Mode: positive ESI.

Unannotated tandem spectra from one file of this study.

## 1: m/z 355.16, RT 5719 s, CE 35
118.80 (3), 219.02 (4), 267.00 (27), 268.95 (8), 284.95 (100), 314.11 (3), 331.89 (3), 337.12 (10), 339.03 (6), 354.92 (5)

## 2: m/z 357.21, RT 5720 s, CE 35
214.04 (6), 226.28 (9), 229.97 (6), 252.97 (5), 265.05 (5), 267.12 (5), 268.44 (14), 269.09 (30), 270.17 (10), 282.07 (6), 282.94 (9), 284.41 (8), 285.04 (27), 286.17 (23), 286.96 (100), 290.01 (6), 291.22 (5), 297.15 (26), 298.04 (7), 301.34 (12), 312.93 (11), 314.89 (10), 328.92 (6), 339.11 (47), 340.30 (14), 347.77 (8), 348.44 (5), 351.68 (7)

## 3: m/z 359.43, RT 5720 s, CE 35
189.96 (3), 200.91 (7), 210.90 (4), 221.08 (3), 228.17 (2), 269.04 (5), 271.01 (5), 276.37 (3), 283.10 (4), 285.11 (11), 286.55 (3), 287.24 (4), 288.11 (4), 289.06 (7), 297.53 (3), 298.95 (100), 299.98 (4), 301.22 (3), 303.35 (12), 314.56 (13), 315.64 (3), 316.93 (22), 318.16 (7), 331.18 (2), 334.91 (3), 341.09 (31), 342.26 (7), 349.77 (4)

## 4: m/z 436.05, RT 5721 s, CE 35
219.02 (18), 224.24 (20), 241.95 (22), 262.05 (21), 288.14 (31), 304.01 (46), 315.34 (18), 321.17 (24), 322.04 (17), 324.65 (13), 344.46 (18), 345.95 (22), 347.16 (18), 351.65 (35), 363.38 (30), 368.40 (18), 372.31 (21), 376.26 (14), 378.73 (27), 389.97 (24), 390.94 (17), 394.80 (27), 397.02 (26), 407.74 (36), 417.21 (66), 418.26 (100), 426.75 (44), 428.21 (13)

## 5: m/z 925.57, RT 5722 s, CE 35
468.25 (19), 558.51 (24), 580.81 (12), 586.60 (22), 595.00 (11), 612.66 (14), 634.58 (10), 647.61 (9), 659.14 (35), 677.54 (25), 685.30 (20), 688.46 (46), 689.38 (19), 690.59 (12), 720.78 (19), 729.47 (12), 737.81 (9), 749.54 (54), 761.41 (15), 771.44 (25), 780.61 (14), 783.50 (9), 803.17 (44), 860.37 (100), 861.42 (58), 863.71 (12), 907.83 (10), 913.45 (30)

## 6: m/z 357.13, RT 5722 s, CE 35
105.09 (6), 193.06 (4), 199.35 (6), 226.75 (7), 241.31 (6), 250.99 (6), 267.00 (14), 268.14 (6), 269.04 (29), 282.81 (5), 285.02 (20), 286.05 (21), 287.04 (100), 296.28 (9), 297.21 (22), 298.18 (4), 310.87 (5), 312.95 (9), 315.14 (7), 329.30 (6), 333.92 (5), 338.42 (10), 339.15 (40), 340.30 (10), 341.18 (11), 343.85 (8), 345.12 (9), 347.64 (9)

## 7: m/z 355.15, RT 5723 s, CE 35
118.84 (3), 219.00 (4), 266.97 (27), 269.09 (8), 284.85 (100), 311.06 (3), 314.04 (4), 331.78 (3), 337.01 (6), 339.07 (7)

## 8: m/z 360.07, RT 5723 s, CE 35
170.98 (10), 201.93 (7), 211.14 (8), 229.09 (7), 230.22 (11), 234.04 (7), 240.22 (16), 241.96 (7), 244.19 (35), 267.86 (11), 270.00 (13), 274.07 (8), 281.40 (9), 284.50 (10), 287.19 (8), 289.81 (12), 298.15 (13), 299.91 (33), 302.07 (17), 315.43 (7), 316.18 (29), 317.69 (17), 319.86 (7), 334.24 (9), 336.76 (14), 341.55 (54), 342.23 (100), 359.68 (37)

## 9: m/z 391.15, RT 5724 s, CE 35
148.83 (61), 231.80 (11), 237.04 (14), 246.77 (16), 260.34 (11), 262.97 (22), 275.12 (11), 279.08 (15), 300.83 (11), 306.47 (15), 313.17 (11), 316.27 (18), 316.96 (21), 319.00 (13), 326.98 (33), 331.05 (24), 332.16 (11), 333.46 (12), 335.08 (14), 346.95 (38), 347.58 (21), 348.80 (38), 363.39 (17), 367.82 (17), 372.14 (11), 373.26 (100), 374.32 (22), 391.02 (28)

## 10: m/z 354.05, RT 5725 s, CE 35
227.88 (9), 236.13 (14), 239.64 (15), 264.01 (24), 273.74 (12), 279.89 (9), 281.07 (10), 282.20 (34), 283.28 (53), 284.10 (9), 294.08 (34), 295.24 (10), 295.99 (10), 297.12 (10), 308.96 (14), 310.22 (21), 312.12 (17), 312.94 (16), 330.03 (20), 330.89 (18), 335.32 (100), 336.12 (99), 337.26 (54), 339.16 (19), 342.82 (12), 344.90 (32), 347.72 (12), 353.69 (22)

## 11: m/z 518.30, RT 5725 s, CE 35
249.95 (2), 335.98 (2), 353.94 (3), 454.01 (42), 458.10 (3), 462.07 (6), 471.97 (3), 475.27 (2), 499.96 (100)

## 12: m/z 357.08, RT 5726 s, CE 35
184.04 (5), 193.12 (10), 208.97 (6), 213.89 (6), 229.99 (6), 239.05 (5), 241.16 (6), 251.16 (9), 267.26 (16), 268.52 (10), 269.22 (14), 282.95 (6), 284.94 (22), 285.99 (14), 286.96 (100), 296.31 (22), 297.14 (36), 298.21 (10), 301.00 (7), 312.48 (7), 313.16 (7), 314.22 (8), 329.07 (8), 338.30 (23), 339.26 (38), 340.33 (22), 347.90 (9), 356.83 (13)

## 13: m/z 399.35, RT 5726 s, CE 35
118.98 (16), 126.72 (8), 199.03 (7), 244.93 (8), 254.85 (18), 263.14 (56), 273.04 (7), 275.12 (14), 305.69 (11), 306.31 (14), 307.36 (12), 317.37 (6), 320.98 (23), 323.10 (23), 324.26 (7), 325.26 (6), 338.92 (17), 355.21 (5), 357.13 (10), 358.17 (5), 380.62 (44), 381.35 (100), 382.39 (29), 384.25 (12), 385.86 (6), 388.06 (6), 389.97 (8), 399.11 (8)

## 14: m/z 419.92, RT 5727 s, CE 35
126.79 (21), 255.44 (13), 265.16 (10), 273.27 (12), 274.49 (46), 281.09 (14), 283.05 (21), 285.80 (11), 292.36 (22), 293.17 (26), 299.18 (18), 302.14 (12), 304.03 (12), 343.27 (15), 344.12 (12), 345.03 (36), 346.05 (27), 358.18 (12), 359.67 (37), 362.67 (20), 363.31 (70), 364.27 (12), 376.27 (19), 401.30 (100), 402.24 (80), 403.24 (42), 410.23 (14), 420.14 (10)

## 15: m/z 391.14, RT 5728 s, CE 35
148.96 (43), 208.97 (18), 253.16 (11), 254.88 (10), 262.16 (11), 263.09 (14), 272.53 (10), 278.81 (24), 300.76 (9), 303.13 (12), 304.92 (14), 310.32 (9), 315.23 (12), 318.17 (12), 319.13 (15), 321.11 (10), 327.58 (16), 331.98 (19), 334.20 (10), 335.19 (16), 347.15 (12), 349.08 (13), 350.05 (18), 367.93 (14), 372.39 (20), 373.29 (100), 374.08 (14), 382.17 (29)

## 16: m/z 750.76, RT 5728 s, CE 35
308.30 (11), 352.96 (25), 354.16 (25), 355.26 (12), 371.35 (12), 422.18 (14), 423.25 (10), 440.19 (18), 467.32 (25), 468.27 (29), 475.31 (51), 485.37 (41), 508.49 (18), 565.52 (72), 613.65 (11), 622.13 (34), 627.17 (9), 642.33 (10), 656.91 (11), 661.54 (37), 665.62 (100), 689.96 (10), 730.61 (21), 732.75 (33), 733.72 (37), 734.53 (39), 738.68 (86), 741.65 (20)

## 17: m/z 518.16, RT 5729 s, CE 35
336.07 (3), 353.90 (2), 442.17 (2), 453.97 (38), 458.13 (3), 462.10 (8), 472.03 (4), 499.92 (100)

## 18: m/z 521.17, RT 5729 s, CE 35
252.95 (7), 281.05 (18), 282.06 (12), 283.05 (30), 298.72 (70), 299.87 (29), 300.77 (63), 338.41 (7), 339.16 (23), 356.87 (14), 417.23 (8), 439.77 (8), 442.46 (8), 449.62 (12), 451.34 (16), 457.17 (29), 458.26 (7), 460.31 (8), 461.32 (27), 464.37 (8), 474.78 (25), 476.29 (14), 478.59 (17), 502.44 (36), 503.24 (83), 504.33 (26), 505.10 (100), 511.10 (13)

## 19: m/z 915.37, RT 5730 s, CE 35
345.28 (23), 353.30 (11), 460.44 (35), 485.41 (12), 575.45 (51), 688.50 (100), 689.60 (21), 694.88 (63), 695.69 (21), 747.42 (19), 751.76 (32), 753.42 (45), 754.36 (11), 776.31 (16), 784.96 (11), 786.84 (10), 791.29 (44), 796.06 (11), 797.11 (11), 803.61 (47), 823.34 (12), 828.80 (27), 841.81 (28), 843.11 (14), 852.41 (42), 870.06 (13), 890.64 (13), 903.17 (15)

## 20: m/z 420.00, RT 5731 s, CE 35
126.80 (15), 148.98 (14), 261.00 (9), 274.47 (47), 283.08 (12), 293.18 (23), 298.37 (11), 299.26 (18), 310.03 (10), 317.03 (10), 329.93 (12), 338.62 (9), 344.14 (9), 345.23 (29), 346.27 (13), 347.26 (10), 358.14 (11), 360.32 (24), 363.08 (25), 364.24 (18), 376.12 (14), 376.75 (14), 396.13 (13), 401.17 (80), 402.29 (100), 403.02 (46), 410.84 (26), 420.35 (19)

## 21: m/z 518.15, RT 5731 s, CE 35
249.89 (3), 336.14 (2), 353.70 (3), 454.06 (40), 458.18 (5), 462.24 (8), 471.77 (4), 475.60 (3), 499.23 (8), 499.96 (100)

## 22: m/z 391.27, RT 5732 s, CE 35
148.89 (100), 167.01 (20), 253.23 (14), 259.19 (10), 259.90 (9), 263.08 (19), 270.33 (11), 274.24 (11), 278.84 (44), 280.98 (8), 303.06 (12), 309.04 (10), 315.19 (9), 317.09 (18), 319.09 (17), 328.06 (10), 329.26 (15), 330.93 (30), 333.07 (11), 335.13 (14), 345.83 (12), 346.98 (15), 348.15 (13), 349.92 (25), 367.80 (26), 373.13 (99), 374.09 (20), 382.13 (24)

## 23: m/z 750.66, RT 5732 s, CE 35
260.15 (11), 308.20 (15), 315.24 (11), 353.34 (21), 354.19 (22), 422.30 (23), 440.45 (14), 450.45 (12), 457.40 (12), 467.12 (29), 468.30 (31), 475.53 (54), 485.24 (52), 508.44 (13), 565.41 (66), 622.26 (25), 657.14 (12), 661.45 (53), 665.60 (83), 686.20 (14), 730.13 (33), 731.08 (14), 732.55 (40), 733.32 (32), 734.17 (48), 738.34 (100), 738.99 (30), 741.70 (20)

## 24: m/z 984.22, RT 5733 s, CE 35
327.00 (17), 339.83 (19), 370.98 (19), 560.78 (13), 686.11 (22), 695.31 (13), 703.31 (41), 711.61 (23), 738.86 (28), 759.15 (12), 776.62 (41), 781.35 (18), 805.31 (28), 813.60 (28), 816.49 (41), 834.34 (78), 850.66 (17), 853.35 (13), 856.21 (24), 871.78 (39), 890.97 (18), 900.93 (57), 916.87 (13), 918.04 (26), 923.21 (25), 965.06 (76), 968.09 (100), 970.19 (45)

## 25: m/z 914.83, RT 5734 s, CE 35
311.13 (23), 353.18 (18), 460.45 (69), 485.31 (38), 575.60 (85), 612.93 (56), 688.69 (100), 695.04 (57), 696.10 (22), 726.70 (23), 751.81 (41), 752.73 (38), 791.52 (24), 796.97 (30), 803.79 (57), 804.63 (43), 806.94 (40), 828.66 (19), 833.36 (27), 841.77 (32), 846.75 (31), 851.78 (25), 852.77 (23), 870.09 (20), 890.69 (30), 895.19 (70), 897.43 (28), 903.25 (20)

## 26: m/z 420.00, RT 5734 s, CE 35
126.96 (8), 149.05 (14), 150.10 (8), 261.19 (8), 274.60 (17), 276.04 (16), 294.04 (11), 299.48 (14), 329.98 (16), 345.71 (12), 346.38 (20), 356.10 (9), 360.29 (10), 361.08 (11), 362.31 (8), 363.32 (33), 364.14 (13), 375.21 (15), 376.07 (10), 377.20 (14), 397.02 (11), 401.20 (40), 402.30 (100), 403.29 (30), 406.86 (9), 410.60 (12), 411.39 (9), 419.89 (7)

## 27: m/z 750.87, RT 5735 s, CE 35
315.17 (11), 353.05 (26), 354.25 (22), 355.17 (13), 371.40 (11), 422.17 (20), 440.34 (16), 450.16 (18), 467.53 (32), 468.34 (27), 475.40 (51), 476.31 (11), 485.30 (43), 508.64 (15), 565.53 (50), 588.51 (11), 613.59 (14), 622.09 (29), 661.50 (59), 665.64 (100), 730.13 (14), 730.96 (29), 733.10 (57), 734.27 (37), 734.90 (15), 737.27 (13), 738.73 (78), 739.65 (12)

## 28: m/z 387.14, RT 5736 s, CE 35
118.81 (13), 126.95 (22), 199.00 (15), 203.03 (10), 241.88 (8), 249.15 (11), 251.31 (16), 263.00 (26), 265.12 (13), 269.02 (16), 271.16 (9), 273.00 (11), 278.37 (10), 281.01 (34), 296.19 (10), 298.16 (8), 314.39 (10), 315.08 (9), 317.05 (9), 326.37 (13), 327.02 (9), 328.94 (11), 343.18 (16), 368.30 (47), 369.20 (100), 370.28 (12), 374.41 (10), 387.10 (21)

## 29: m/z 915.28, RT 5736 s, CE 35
345.45 (17), 353.20 (22), 460.38 (67), 467.20 (25), 485.28 (26), 575.50 (49), 651.03 (15), 688.48 (100), 689.59 (15), 694.91 (85), 695.65 (40), 751.71 (43), 753.57 (38), 785.05 (13), 791.46 (72), 797.32 (12), 803.49 (53), 807.05 (19), 827.68 (14), 828.95 (54), 839.60 (20), 841.42 (26), 850.06 (16), 852.25 (38), 869.99 (14), 890.62 (13), 897.09 (30), 902.95 (27)

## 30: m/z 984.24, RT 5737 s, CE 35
308.44 (24), 367.30 (45), 405.23 (16), 428.55 (22), 474.27 (13), 553.83 (11), 588.70 (36), 607.48 (13), 621.70 (44), 676.13 (38), 742.73 (28), 745.67 (16), 762.30 (13), 763.67 (14), 806.80 (13), 816.87 (12), 834.01 (53), 842.01 (31), 871.57 (94), 897.17 (50), 900.68 (100), 908.60 (53), 911.35 (19), 913.84 (14), 924.98 (54), 951.07 (28), 965.68 (47), 966.69 (46)

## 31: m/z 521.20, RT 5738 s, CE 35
252.76 (6), 281.09 (31), 282.30 (26), 283.06 (47), 298.67 (43), 299.76 (35), 300.74 (78), 339.05 (26), 359.29 (6), 371.16 (5), 406.02 (7), 411.12 (10), 412.25 (9), 416.26 (6), 446.48 (7), 449.09 (9), 449.99 (10), 457.29 (21), 458.75 (7), 461.20 (18), 463.81 (6), 474.72 (6), 476.63 (5), 477.43 (9), 502.05 (16), 503.17 (81), 504.51 (40), 505.11 (100)

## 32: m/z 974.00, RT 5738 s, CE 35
288.42 (12), 346.44 (20), 410.17 (23), 460.49 (13), 527.04 (17), 631.58 (15), 678.38 (17), 734.22 (35), 738.24 (42), 813.51 (24), 825.02 (20), 839.78 (19), 840.63 (20), 841.48 (25), 850.94 (18), 885.21 (58), 888.48 (19), 889.20 (20), 894.68 (16), 899.35 (18), 901.13 (16), 930.30 (17), 956.25 (100), 957.84 (67), 961.69 (79), 962.39 (16), 964.89 (17), 968.12 (20)

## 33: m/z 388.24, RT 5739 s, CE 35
203.99 (12), 218.15 (9), 233.82 (8), 260.14 (10), 261.97 (12), 270.06 (14), 272.14 (17), 282.10 (10), 299.26 (11), 314.09 (16), 316.00 (10), 316.67 (10), 317.82 (18), 327.95 (28), 329.19 (16), 330.04 (18), 332.08 (16), 342.82 (12), 343.96 (35), 345.09 (9), 346.07 (28), 346.93 (10), 364.87 (34), 370.13 (100), 371.26 (51), 373.00 (13), 378.90 (20), 388.11 (9)

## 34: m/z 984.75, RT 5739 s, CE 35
353.41 (5), 457.14 (3), 466.89 (3), 468.53 (4), 473.50 (8), 588.56 (18), 621.76 (5), 695.00 (8), 703.45 (4), 759.11 (9), 789.96 (4), 796.09 (19), 806.58 (4), 816.16 (4), 816.76 (8), 833.97 (27), 834.59 (6), 846.66 (4), 866.15 (4), 870.35 (4), 871.51 (29), 894.85 (4), 900.76 (100), 913.97 (4), 917.77 (8), 923.32 (13), 940.24 (5), 967.68 (5)

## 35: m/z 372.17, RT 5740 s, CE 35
128.91 (37), 146.91 (37), 240.35 (8), 240.98 (20), 244.05 (13), 259.16 (84), 280.22 (7), 282.97 (10), 294.92 (16), 298.03 (17), 299.22 (19), 308.13 (12), 310.16 (8), 312.06 (16), 313.14 (7), 327.50 (16), 328.18 (14), 329.13 (11), 330.08 (9), 330.93 (9), 344.15 (11), 348.88 (8), 353.62 (19), 354.23 (95), 354.98 (36), 356.09 (100), 359.54 (25), 362.74 (10)

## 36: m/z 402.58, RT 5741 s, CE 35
244.14 (8), 259.89 (9), 261.93 (13), 265.04 (54), 266.23 (77), 274.13 (8), 286.03 (15), 304.08 (6), 310.23 (6), 314.25 (6), 316.94 (6), 328.25 (10), 330.22 (8), 332.11 (6), 334.27 (6), 341.92 (16), 343.05 (6), 347.15 (7), 357.39 (8), 358.06 (23), 359.49 (10), 360.61 (8), 378.77 (12), 384.16 (100), 385.28 (22), 386.29 (8), 387.44 (8), 393.82 (10)

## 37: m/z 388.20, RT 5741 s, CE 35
203.15 (11), 261.82 (16), 263.01 (12), 263.94 (10), 268.14 (14), 269.42 (9), 272.05 (16), 282.08 (15), 284.18 (32), 296.08 (9), 298.27 (10), 299.51 (11), 300.14 (14), 315.96 (33), 323.47 (9), 324.26 (10), 327.95 (38), 332.20 (11), 344.08 (46), 346.13 (19), 347.08 (21), 359.96 (19), 364.36 (19), 365.04 (9), 370.24 (100), 371.30 (36), 378.81 (20), 387.98 (19)

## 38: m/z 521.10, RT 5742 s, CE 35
281.18 (40), 282.11 (26), 283.06 (20), 298.81 (93), 299.79 (81), 300.95 (41), 338.96 (30), 362.28 (7), 386.22 (5), 412.86 (7), 428.02 (5), 431.60 (5), 444.45 (6), 449.39 (6), 457.23 (31), 459.96 (19), 461.11 (11), 464.19 (6), 475.95 (9), 477.08 (7), 478.12 (6), 502.21 (27), 503.13 (87), 504.04 (100), 505.13 (62), 507.45 (6), 513.68 (6), 521.12 (6)

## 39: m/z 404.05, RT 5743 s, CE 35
247.87 (8), 249.02 (6), 262.77 (6), 265.10 (6), 266.96 (20), 268.15 (5), 273.86 (8), 275.01 (7), 287.62 (7), 314.39 (6), 315.38 (6), 331.47 (8), 333.97 (7), 340.08 (6), 342.61 (8), 343.32 (7), 344.17 (12), 375.44 (7), 379.92 (7), 380.86 (10), 385.19 (100), 386.24 (55), 387.26 (15), 388.19 (9), 389.27 (9), 391.77 (6), 395.12 (16), 403.77 (8)

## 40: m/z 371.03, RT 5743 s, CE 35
146.73 (6), 213.18 (7), 214.03 (7), 223.95 (16), 225.03 (16), 235.17 (10), 241.81 (8), 242.84 (10), 254.23 (8), 265.02 (5), 283.02 (6), 284.17 (6), 286.48 (7), 296.10 (7), 298.11 (15), 299.07 (6), 301.28 (5), 309.38 (6), 310.84 (13), 326.16 (10), 327.36 (20), 328.79 (6), 347.73 (7), 352.23 (49), 353.22 (100), 354.35 (10), 355.11 (49), 371.04 (15)

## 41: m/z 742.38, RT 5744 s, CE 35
724.07 (4), 726.06 (29), 730.52 (100), 731.43 (5), 732.74 (2)

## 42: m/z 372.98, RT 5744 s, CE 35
128.83 (21), 130.01 (18), 146.83 (32), 147.84 (19), 226.99 (15), 240.32 (22), 241.50 (22), 242.24 (14), 258.98 (45), 260.11 (24), 262.78 (13), 283.05 (13), 294.22 (14), 296.29 (13), 299.18 (36), 301.17 (26), 308.55 (18), 311.97 (19), 313.23 (31), 316.94 (20), 330.04 (15), 350.04 (22), 354.25 (98), 355.28 (100), 356.09 (44), 357.17 (40), 358.09 (28), 373.01 (26)

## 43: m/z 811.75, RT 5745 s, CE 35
297.12 (6), 343.71 (27), 363.86 (49), 377.59 (10), 424.49 (4), 439.57 (30), 465.26 (20), 474.09 (4), 496.15 (9), 570.66 (93), 592.46 (33), 648.62 (25), 649.64 (12), 655.10 (18), 666.60 (8), 669.65 (11), 670.27 (22), 675.62 (24), 700.27 (60), 705.11 (17), 793.52 (45), 794.72 (100)

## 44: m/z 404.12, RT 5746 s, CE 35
232.94 (10), 247.78 (16), 267.20 (17), 268.22 (11), 271.83 (10), 275.28 (15), 283.33 (14), 288.12 (29), 290.23 (10), 313.42 (10), 327.54 (10), 330.86 (12), 331.88 (18), 340.03 (10), 343.33 (10), 344.05 (14), 346.45 (14), 348.19 (9), 358.72 (10), 360.25 (9), 362.98 (12), 375.96 (13), 380.61 (11), 385.39 (89), 386.19 (100), 387.26 (63), 395.11 (17), 404.08 (20)

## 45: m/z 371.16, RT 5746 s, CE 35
213.12 (7), 214.05 (6), 223.70 (6), 225.04 (10), 228.03 (3), 234.98 (6), 242.28 (6), 243.04 (4), 245.30 (3), 258.96 (6), 260.96 (4), 269.06 (6), 281.29 (4), 285.06 (4), 298.62 (7), 300.44 (7), 301.19 (4), 309.63 (5), 311.25 (5), 315.25 (7), 327.03 (13), 329.27 (6), 330.05 (5), 347.60 (4), 353.14 (73), 355.04 (100), 362.19 (7), 370.88 (9)

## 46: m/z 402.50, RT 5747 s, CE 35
244.11 (5), 245.87 (6), 261.85 (13), 265.08 (48), 266.11 (67), 278.08 (6), 281.17 (8), 286.04 (17), 298.25 (6), 303.93 (9), 312.01 (6), 328.85 (5), 330.06 (7), 338.25 (6), 341.89 (19), 344.11 (6), 345.78 (5), 357.16 (7), 358.03 (12), 359.05 (6), 359.84 (9), 361.08 (8), 378.93 (12), 384.18 (100), 385.16 (15), 386.27 (5), 387.29 (7), 388.31 (9)

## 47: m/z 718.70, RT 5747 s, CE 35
325.16 (10), 345.36 (10), 353.21 (10), 354.29 (16), 422.30 (14), 440.44 (11), 450.44 (14), 460.40 (27), 467.42 (26), 468.25 (12), 484.58 (14), 485.30 (15), 575.42 (100), 576.52 (15), 577.54 (15), 596.31 (11), 625.77 (38), 654.12 (19), 654.85 (13), 658.67 (11), 660.94 (15), 675.22 (11), 676.05 (24), 698.18 (12), 700.37 (18), 705.73 (13), 707.54 (11), 709.85 (36)

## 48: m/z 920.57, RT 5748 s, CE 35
430.10 (18), 460.49 (39), 636.35 (40), 639.33 (36), 648.07 (89), 658.16 (23), 664.82 (22), 676.48 (56), 688.48 (43), 690.04 (19), 692.58 (20), 696.05 (25), 751.50 (18), 762.73 (21), 798.69 (36), 804.56 (28), 805.77 (70), 827.77 (48), 830.46 (75), 831.18 (82), 842.78 (100), 846.89 (80), 847.91 (19), 893.99 (24), 901.90 (25), 903.13 (35), 907.96 (36), 908.96 (38)

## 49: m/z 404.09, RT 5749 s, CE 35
247.97 (6), 249.16 (7), 262.94 (12), 267.09 (25), 271.65 (6), 273.12 (7), 285.15 (9), 286.87 (6), 288.16 (10), 299.20 (7), 316.22 (7), 329.07 (6), 333.45 (5), 340.14 (14), 343.26 (15), 344.21 (13), 345.37 (6), 346.06 (8), 347.19 (6), 359.06 (11), 379.85 (7), 385.21 (100), 386.21 (74), 387.17 (10), 388.13 (6), 388.95 (17), 395.03 (9), 396.56 (7)

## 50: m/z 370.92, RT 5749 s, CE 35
206.00 (6), 213.16 (5), 214.07 (7), 217.86 (7), 219.92 (5), 223.97 (30), 224.88 (10), 225.86 (4), 230.90 (6), 240.05 (5), 241.83 (10), 253.88 (6), 296.12 (6), 297.20 (5), 299.00 (9), 308.14 (15), 310.06 (18), 311.09 (6), 315.19 (6), 325.99 (21), 326.99 (5), 328.20 (18), 334.30 (6), 346.95 (6), 352.17 (100), 353.20 (53), 355.12 (22), 361.73 (6)

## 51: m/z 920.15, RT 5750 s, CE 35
270.47 (18), 424.59 (26), 434.61 (14), 438.29 (16), 441.20 (18), 509.22 (25), 622.78 (24), 628.33 (15), 657.42 (20), 688.64 (70), 709.46 (13), 711.13 (36), 752.62 (12), 793.58 (13), 803.59 (15), 853.39 (35), 854.33 (18), 855.18 (25), 857.44 (53), 875.03 (17), 875.71 (41), 877.59 (25), 899.96 (22), 901.56 (53), 902.54 (12), 906.95 (63), 908.77 (32), 909.96 (100)
